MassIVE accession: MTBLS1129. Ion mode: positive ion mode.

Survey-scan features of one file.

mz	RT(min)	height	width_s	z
363.206	2.65	8.5e3	3	2
272.936	2.65	8.0e3	2	-
363.455	2.65	7.6e3	2	-
762.382	2.65	4.9e3	3	3
762.053	2.65	3.9e3	3	3
424.234	2.65	3.4e3	2	-
190.089	2.65	3.1e3	2	-
744.371	2.65	3.0e3	2	2
530.285	2.65	2.5e3	2	-
758.374	2.65	2.2e3	2	-
564.973	2.65	6.1e3	2	3
432.220	2.65	3.8e3	3	-
271.916	2.65	3.2e3	3	-
419.755	2.65	3.1e3	2	-
298.039	2.65	3.0e3	2	-
423.982	2.65	3.0e3	2	2
538.941	2.65	2.4e3	2	-
302.926	2.65	2.2e3	27	-
327.696	2.65	2.1e3	2	-
257.979	2.66	9.3e3	3	-
371.226	2.66	7.7e3	2	1
491.253	2.66	2.7e3	2	-
239.966	2.67	8.7e3	7	1
538.735	2.67	2.9e3	3	-
362.242	2.67	2.4e3	2	-
359.493	2.67	3.7e3	3	3
493.784	2.67	2.7e3	3	2
533.293	2.68	2.1e3	2	-
687.320	2.68	8.7e3	3	2
387.158	2.68	4.0e3	3	-
336.191	2.68	3.9e3	3	1
399.126	2.68	3.6e3	2	-
850.546	2.68	2.3e3	2	1
377.146	2.69	6.5e3	2	1
433.192	2.69	4.0e3	2	3
568.916	2.69	3.9e3	3	3
336.196	2.69	3.8e3	3	-
258.130	2.69	2.6e3	5	-
215.125	2.69	1.2e4	2	-
328.157	2.69	8.2e3	2	-
